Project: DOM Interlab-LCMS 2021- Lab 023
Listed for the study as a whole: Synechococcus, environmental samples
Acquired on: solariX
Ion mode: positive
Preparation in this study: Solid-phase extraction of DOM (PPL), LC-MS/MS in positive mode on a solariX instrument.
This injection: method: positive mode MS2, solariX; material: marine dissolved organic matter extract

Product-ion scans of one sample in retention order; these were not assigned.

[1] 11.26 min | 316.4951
strong (>30%): 270.3171 271.3206
medium (5-30%): 158.1617
weak (<5%): 243.1242 257.1399

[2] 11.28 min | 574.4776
strong (>30%): 270.3172 271.3205 331.2863
medium (5-30%): 313.2756 317.3263 332.2896 539.2916
weak (<5%): 314.2789 540.2949

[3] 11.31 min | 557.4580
strong (>30%): 313.2756
medium (5-30%): 314.2789 331.2862 539.2914
weak (<5%): 239.2383 332.2896

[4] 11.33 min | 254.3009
strong (>30%): 198.0820
medium (5-30%): 199.0854 200.0778
weak (<5%): 199.0791

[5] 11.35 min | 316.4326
strong (>30%): 255.1483 256.1407
medium (5-30%): 158.1616 199.0814 199.0853 254.1449
weak (<5%): 182.0506 198.0820 231.1394 233.1186 249.1500 263.1657 265.1448 267.1606

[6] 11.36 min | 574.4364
strong (>30%): 313.2756 331.2862
medium (5-30%): 254.1449 256.1407 314.2790 332.2896 539.2914 540.2948 572.3976
weak (<5%): 176.9697 317.3264 557.3018 559.2573

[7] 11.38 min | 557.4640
strong (>30%): 313.2756
medium (5-30%): 314.2789 331.2862 332.2896 539.2914
weak (<5%): 239.2382 254.1449 507.2256 509.2043 521.2409 523.2203 539.2155 539.2523 541.2671

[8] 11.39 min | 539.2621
strong (>30%): 239.2383 254.1448 257.2491 313.2754 489.2135 491.1940 503.2300 505.2094 505.2457 507.2250 521.2407 523.2204 523.2573 525.2364

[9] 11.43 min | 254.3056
strong (>30%): 198.0820
medium (5-30%): 199.0853 212.2385
weak (<5%): 167.1441 175.1128 193.1234 200.0778 224.1658 225.1499

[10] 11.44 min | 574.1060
strong (>30%): 313.2756 331.2862
medium (5-30%): 176.9699 198.0820 199.0854 212.2386 255.1483 304.3017 314.2788 332.2895 539.2914 540.2949 557.2781 572.3976

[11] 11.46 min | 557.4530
strong (>30%): 313.2756 331.2862
medium (5-30%): 192.1394 314.2789 489.2141 507.1885 509.2046 521.2407 523.2187 523.2565 539.2155 539.2515 539.2910 541.2307

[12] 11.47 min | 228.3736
strong (>30%): 151.1127 161.0971 169.1233 179.1077 197.1184 215.1290
medium (5-30%): 149.0970 152.1160 169.0869 176.9698 180.1111 198.1217 216.1324

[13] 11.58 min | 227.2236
strong (>30%): 167.1077
medium (5-30%): 149.0970 168.1110 177.0921 195.1028
weak (<5%): 213.1134

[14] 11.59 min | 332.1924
strong (>30%): 167.1076 265.1450
medium (5-30%): 149.0970 195.1027 227.1292 233.1186 266.1483 283.1557 297.1714
weak (<5%): 167.0713 177.0921 223.1342 251.1292 298.1748

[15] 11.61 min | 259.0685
strong (>30%): 167.1077 195.1027
medium (5-30%): 149.0970 168.1110 177.0921 196.1061 213.1134
weak (<5%): 175.1128 181.1234 193.1235 227.1291

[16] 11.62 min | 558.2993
strong (>30%): 167.1077 541.3976 542.4011
medium (5-30%): 175.1339 177.0921 186.1426 195.1027 233.1761 291.2183 313.2755 331.2863 349.2606 507.2260 509.2048

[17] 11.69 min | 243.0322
strong (>30%): 193.1235
medium (5-30%): 163.1127 165.1284 175.1128 194.1268 211.1341 225.1499 229.1448
weak (<5%): 151.0763 157.1021 166.1318 176.1162 197.1548 209.1185

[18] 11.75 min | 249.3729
strong (>30%): 173.1546 203.1290 239.1656 241.1449
medium (5-30%): 171.1026 176.9698 191.1078 225.1499 227.1291

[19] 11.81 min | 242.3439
strong (>30%): 173.1740
medium (5-30%): 163.1127 165.1284 167.1077 181.1234 183.1026 191.1078 193.1235 209.1185 227.1292
weak (<5%): 151.0763 176.9699

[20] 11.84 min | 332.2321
strong (>30%): 159.1218 166.1668 235.1706 240.2700 263.1657 281.1764
medium (5-30%): 158.1185 245.1550 249.2075 257.1551 279.1606 299.1660 315.1611 330.2573

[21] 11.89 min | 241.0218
strong (>30%): 165.1284 175.1128 193.1235 229.1448
medium (5-30%): 157.1021 163.1127 163.1491 173.1335 181.1597 191.1077 207.1392 209.1185 211.1341 225.1499

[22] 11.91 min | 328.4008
strong (>30%): 158.1185 176.1292 258.2079 310.2395 326.3801
medium (5-30%): 159.1219 164.1252 211.1342 225.1499 227.1849 265.1450 271.1921 281.1764 311.2429

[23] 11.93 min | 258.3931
strong (>30%): 226.1815 229.1448
medium (5-30%): 163.1491 165.1284 173.1335 176.1292 179.1441 180.1757 181.1598 193.1235 207.1392 208.1708 211.1341 227.1848

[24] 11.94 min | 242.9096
strong (>30%): 165.1284 229.1448
medium (5-30%): 157.1021 175.1128 193.1235 211.1341 230.1481
weak (<5%): 148.1211 166.1317 183.1391 194.1268 212.1375

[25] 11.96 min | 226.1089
strong (>30%): 148.0766 165.1284 175.1128 180.1758 181.1023 193.1234
medium (5-30%): 157.1021 167.1077 176.9698

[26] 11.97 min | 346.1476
strong (>30%): 279.1607
medium (5-30%): 165.1284 247.1343 280.1641 297.1714 311.1871 329.1767 331.1922
weak (<5%): 157.1021 176.9699 181.1022 230.1481 248.1377 265.1451

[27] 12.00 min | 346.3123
strong (>30%): 279.1607
medium (5-30%): 247.1343 280.1641 297.1714 311.1871
weak (<5%): 211.1341 243.1606 248.1377 253.1814 265.1449 283.1558 312.1905 326.3802 331.1922

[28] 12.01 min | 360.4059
strong (>30%): 279.1608 293.1765
medium (5-30%): 192.1030 213.1134 233.1550 261.1500 280.1641 294.1798 311.1872 325.2029
weak (<5%): 275.1659 281.1400 311.1660 343.1926

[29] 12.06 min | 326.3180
strong (>30%): 174.9932
medium (5-30%): 176.9902 251.0016 252.9986 277.1815
weak (<5%): 176.9699 233.1186 247.1343 261.1501 265.1451 279.1607 293.1401 293.1764 324.1519

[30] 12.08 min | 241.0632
strong (>30%): 153.1283 163.1127 173.0971 181.1234 191.1078 209.1185
medium (5-30%): 164.1161 165.1284 179.1441 192.1111 193.1235 207.1392 227.1291 239.1292

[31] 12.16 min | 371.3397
strong (>30%): 268.2651
medium (5-30%): 239.1656 257.1763 269.1764 269.2684
weak (<5%): 271.1920 279.1581 293.1765 305.1766 311.1872 323.1870 325.2028 353.1977 369.1927

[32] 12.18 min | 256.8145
strong (>30%): 161.1334 179.1441 207.1392
medium (5-30%): 177.1284 177.1648 189.1285 191.1806 197.1548 208.1425 219.1757 225.1499 237.1863 239.1656 243.1605

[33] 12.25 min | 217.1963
strong (>30%): 153.0919 185.1183 203.1290
medium (5-30%): 157.1233 167.1077 186.1217
weak (<5%): 154.0953 176.9697 204.1324

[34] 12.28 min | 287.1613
strong (>30%): 205.1235 223.1342 239.1656 241.1449
medium (5-30%): 153.1283 169.1022 177.1284 187.1128 206.1269 211.1705 221.1549 224.1376 242.1482 253.1813

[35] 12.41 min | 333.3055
strong (>30%): 165.0556
medium (5-30%): 166.0590
weak (<5%): 283.1920

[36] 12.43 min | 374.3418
strong (>30%): 165.0556 333.1829
medium (5-30%): 275.1658 293.1765 294.1799 307.1922 325.2029
weak (<5%): 283.1921 307.2497 308.1955 339.2185 341.1768

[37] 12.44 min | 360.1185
strong (>30%): 165.0556
medium (5-30%): 176.9697 291.1972 293.1765 294.1800 309.2080 311.1871 343.1925
weak (<5%): 309.1718 323.2233

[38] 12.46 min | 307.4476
strong (>30%): 165.0556 224.1375 242.1482
medium (5-30%): 176.9698 241.1448 256.1639 265.1813 275.1657 291.1970

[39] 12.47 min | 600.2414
strong (>30%): 309.1691 339.2914 357.3020 565.3071
medium (5-30%): 176.9697 265.2541 283.2646 309.1646 340.2945 358.3053 566.3106 583.3169
weak (<5%): 310.1724 319.0713

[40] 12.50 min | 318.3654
strong (>30%): 223.1706 237.1499 269.1763
medium (5-30%): 173.1335 175.1492 191.1442 193.1599 219.1393 224.1740 225.1862 238.1533 251.1657 270.1797 301.2027

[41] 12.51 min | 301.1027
strong (>30%): 173.1335 175.1492 191.1442 223.1706 237.1499 253.1813
medium (5-30%): 174.1369 192.1475 193.1599 219.1392 224.1739 225.1863 269.1764 299.3520

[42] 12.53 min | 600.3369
strong (>30%): 223.1706 339.2913 357.3020 565.3072
medium (5-30%): 193.1598 224.1739 237.1499 265.2541 269.1764 283.2648 340.2947 358.3053 566.3107 583.3170

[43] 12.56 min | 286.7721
strong (>30%): 221.1549 285.2053
medium (5-30%): 225.1862 239.1656 253.1813 257.1762 271.1920
weak (<5%): 175.1492 189.1649 193.1599 203.1442 222.1582 223.1342 254.1846

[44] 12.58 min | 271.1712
strong (>30%): 221.1549
medium (5-30%): 158.0504 175.1492 185.1336 193.1599 203.1443 214.1134 222.1583 239.1656 253.1814 257.1763 263.2233
weak (<5%): 165.0920 176.1525

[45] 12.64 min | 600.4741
strong (>30%): 339.2913 357.3020 565.3072
medium (5-30%): 265.2541 283.2649 340.2948 358.3053 566.3104 583.3175 584.3207
weak (<5%): 319.0712 581.2997

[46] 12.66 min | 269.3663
strong (>30%): 195.1391
medium (5-30%): 167.1441 175.1492 193.1599 196.1425 221.1549 237.1499
weak (<5%): 149.1334 191.1442 195.1028 219.1393 241.1812 255.1606 259.1920

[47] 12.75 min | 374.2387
strong (>30%): 275.1658 307.1922 339.2186
medium (5-30%): 223.0978 253.1814 255.1242 271.1920 276.1692 293.1744 308.1956 325.2029 340.2220 343.2136 357.2294

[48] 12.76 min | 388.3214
strong (>30%): 307.1922 321.2079
medium (5-30%): 271.1921 289.1815 308.1955 309.2079 322.2112 337.2031 339.2186 341.1979 343.2138 353.2343 357.2288 369.2081

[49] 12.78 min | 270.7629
strong (>30%): 175.1492 193.1599 221.1549 257.1762
medium (5-30%): 161.1334 176.1525 181.1598 185.1336 203.1442 213.1134 222.1582 237.1498 239.1656 258.1796

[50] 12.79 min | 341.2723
strong (>30%): 275.1658 279.1971 293.1765 325.2028
medium (5-30%): 221.1549 229.1600 247.1707 257.1551 276.1692 280.2004 294.1798 311.1871 326.2062 339.1797

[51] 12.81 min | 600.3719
strong (>30%): 293.1765 339.2913 357.3019 565.3072
medium (5-30%): 221.1548 229.1600 257.1552 257.1763 265.2542 276.1692 340.2947 358.3053 566.3107 583.3173

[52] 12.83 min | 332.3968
strong (>30%): 205.1599 237.1863 318.2294
medium (5-30%): 187.1493 189.1649 207.1756 238.1897 239.2020 251.1657 265.1815 269.1763 283.1921 301.2028 315.2185

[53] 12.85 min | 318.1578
strong (>30%): 237.1499 255.1606 269.1763
medium (5-30%): 206.1633 237.1863 238.1533 256.1640 267.1970 270.1797
weak (<5%): 188.1526 207.1756 239.2020 265.1813 283.1920

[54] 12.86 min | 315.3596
strong (>30%): 187.1492 205.1599 237.1863 251.1657 255.1606
medium (5-30%): 188.1526 189.1649 207.1756 233.1550 237.1499 238.1897 267.1970 269.1763 283.1921

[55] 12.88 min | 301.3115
strong (>30%): 255.1606
medium (5-30%): 181.1597 207.1756 209.1549 219.1393 235.1707 237.1499 238.1897 239.2021 251.2020 253.1812 267.1970 269.1765 299.3519

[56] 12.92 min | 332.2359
strong (>30%): 237.1863 251.1657 283.1920
medium (5-30%): 189.1649 197.1548 205.1599 207.1756 215.1291 231.1604 238.1897 269.1763 281.2128 285.2077 323.1872

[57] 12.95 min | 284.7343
strong (>30%): 235.1707
medium (5-30%): 173.1335 187.1492 189.1649 191.1442 195.1027 205.1599 207.1756 217.1599 233.1550 236.1740 253.1813 267.1971 283.1921

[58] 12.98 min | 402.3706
strong (>30%): 235.1707 321.2079 335.2236 353.2343
medium (5-30%): 205.1599 236.1739 275.2021 303.1973 336.2270 354.2375 355.2135 367.2500 368.2536 387.2192

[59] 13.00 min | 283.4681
strong (>30%): 173.1335 181.1598 187.1493 191.1442 205.1599 209.1549 215.1443 233.1550 235.1707 251.1657 265.1814 269.1764
medium (5-30%): 181.0870 247.1707

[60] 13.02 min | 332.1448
strong (>30%): 251.1656 269.1763 283.1920
medium (5-30%): 252.1690 270.1797 284.1954
weak (<5%): 187.1492 205.1599 233.1550 247.1707 249.1864 281.2127 285.2054 330.2811

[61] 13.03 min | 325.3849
strong (>30%): 237.1136
medium (5-30%): 209.1185 238.1169 269.1399 269.1764 293.1765
weak (<5%): 251.1656 270.1433 275.1658 291.1608 294.1798

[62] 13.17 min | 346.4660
strong (>30%): 219.1757 251.2021
medium (5-30%): 201.1650 203.1806 220.1790 221.1913 252.2055 253.2177 265.1815 279.1972 297.2078 298.2112 329.2343
weak (<5%): 283.1921

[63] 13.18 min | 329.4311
strong (>30%): 251.1656 269.1763 283.1920
medium (5-30%): 173.1306 201.1650 219.1757 251.2021
weak (<5%): 203.1806 220.1790 251.1991 251.2050 265.1813 281.2128 298.2112

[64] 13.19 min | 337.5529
strong (>30%): 219.1757 269.1763 335.2211
medium (5-30%): 169.1022 267.1241 279.1971 283.1922 335.1848

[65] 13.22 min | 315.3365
strong (>30%): 251.1656 269.1763 313.2367
medium (5-30%): 169.1056 217.1964 223.1706 229.1270 235.1706 249.1864 252.1691 267.1970 270.1797 281.2128 285.2077

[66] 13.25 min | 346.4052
strong (>30%): 251.2021 265.1814 297.2078
medium (5-30%): 201.1650 203.1806 219.1757 221.1913 247.1707 252.2054 253.2177 283.1921 295.2285 298.2112 329.2343

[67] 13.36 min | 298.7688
strong (>30%): 249.1864 265.1814
medium (5-30%): 195.1755 203.1806 221.1913 231.1757 237.1863 247.1708 250.1897 266.1450 266.1848 267.1971 283.1920 285.2077

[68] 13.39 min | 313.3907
strong (>30%): 263.2021 281.2127
medium (5-30%): 151.0974 157.1202 169.1056 217.1963 233.1550 245.1914 249.1864 253.2177 264.2054 265.2179 282.2161 295.2284

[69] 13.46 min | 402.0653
strong (>30%): 199.0742 200.0775 299.1635 300.1669
medium (5-30%): 201.0785 265.1814 301.1674 303.1973 333.2444 335.2236 351.2551 353.2341 400.2561
weak (<5%): 309.2443

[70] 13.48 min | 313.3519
strong (>30%): 200.0775 245.1914 263.2021 279.1972 281.2127 299.1635
medium (5-30%): 153.0919 215.1807 217.1964 249.1865 251.2020 261.1864 264.2055 299.2234

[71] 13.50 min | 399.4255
strong (>30%): 199.0743 299.1637
medium (5-30%): 300.1671
weak (<5%): 200.0776 225.0901

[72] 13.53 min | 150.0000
strong (>30%): 147.8367

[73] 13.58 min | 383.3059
strong (>30%): 329.2343 346.2610 351.2164 365.2320
medium (5-30%): 327.1433 345.2292 369.2270 371.1036 377.2319 378.2875 379.2479 381.2270 381.2633 381.2999

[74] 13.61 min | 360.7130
strong (>30%): 265.2178 279.1971 311.2235 355.0721
medium (5-30%): 185.0819 203.1290 215.1807 217.1964 233.1914 235.2070 266.2211 267.2334 297.2078 312.2269

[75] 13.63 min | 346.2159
strong (>30%): 265.2178
medium (5-30%): 215.1807 243.1606 266.2212 267.2334 283.1920 295.2285 311.2235
weak (<5%): 176.9698 297.2078 328.2653

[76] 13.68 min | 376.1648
strong (>30%): 357.0688
medium (5-30%): 157.0869 175.0976 185.1547 279.2334 295.1921 309.2077 309.2442 313.2400 325.2393 345.2291 355.0721 356.0756 358.0682

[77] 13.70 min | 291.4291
strong (>30%): 151.0974
medium (5-30%): 176.9697 181.1597 185.1548 213.1862 261.1866 289.1790 289.2152

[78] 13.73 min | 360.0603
strong (>30%): 279.1971 297.2078 311.2235 358.2666
medium (5-30%): 261.1865 277.2179 280.2005 298.2111 309.2442 312.2268
weak (<5%): 251.2021 291.2335 310.2473 343.2497

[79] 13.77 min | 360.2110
strong (>30%): 279.1971 297.2078 311.2235 356.0716
medium (5-30%): 261.1864 277.2178 280.2005 298.2112 309.2442 312.2269 358.2666
weak (<5%): 251.2021 299.0636 355.0721

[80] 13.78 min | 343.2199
strong (>30%): 277.2179 279.1971 295.2285 297.2077 311.2235
medium (5-30%): 251.2020 261.1864 280.2006 291.2337 293.2129 296.2318 298.2111 309.2441 311.1660

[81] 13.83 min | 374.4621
strong (>30%): 279.2336 293.2129 325.2393
medium (5-30%): 187.1462 247.2071 249.2228 275.2022 280.2369 281.2492 294.2162 307.2286 326.2426 357.2657
weak (<5%): 229.1964

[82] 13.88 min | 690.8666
strong (>30%): 500.4702 501.4737
medium (5-30%): 166.8244 250.2357 355.0720 502.4769 672.5081
weak (<5%): 167.1588 250.7374 482.4594 514.4860 673.5115

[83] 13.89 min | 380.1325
strong (>30%): 176.9697 190.1259 331.2289 345.2031 378.2352 378.2715

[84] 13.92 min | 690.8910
strong (>30%): 500.4704 501.4738
medium (5-30%): 166.8244 250.2358 502.4771 672.5081
weak (<5%): 167.1589 250.7374 482.4596 673.5117

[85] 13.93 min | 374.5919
strong (>30%): 279.2335 325.2393
medium (5-30%): 213.1862 229.1964 247.2071 249.2228 275.2023 280.2369 281.2492 293.2128 311.2234 326.2426 357.2655 365.2321

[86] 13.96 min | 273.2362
strong (>30%): 163.1491 173.1335 181.1598 259.1919
medium (5-30%): 164.1525 174.1369 176.9698 191.1441 193.1962 203.1806 213.1862 239.0964 241.1813 260.1953

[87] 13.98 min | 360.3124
strong (>30%): 279.1971 297.2077 311.2235
medium (5-30%): 174.1288 277.2178 280.2005 291.2336 298.2112 305.1666 309.2442 312.2269
weak (<5%): 259.1918 261.1864 273.1690

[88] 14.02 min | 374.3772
strong (>30%): 279.2335 293.2129 311.2235 325.2393
medium (5-30%): 189.1133 229.1965 247.2071 249.2228 275.2021 280.2369 294.2162 326.2426 355.0720 358.0683

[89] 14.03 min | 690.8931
strong (>30%): 500.4700 501.4735
medium (5-30%): 166.8243 482.4593
weak (<5%): 167.1588 250.2357 293.2128 502.4768 514.4860 672.5081 673.5117

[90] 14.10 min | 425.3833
strong (>30%): 239.0964 306.0957 355.0720 357.0715 358.0685 367.2477 390.2874 403.2350 423.2740
medium (5-30%): 204.0650 271.2285 365.1955 423.2375 423.3105

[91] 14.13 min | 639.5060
strong (>30%): 213.0964 637.2690
medium (5-30%): 403.2480
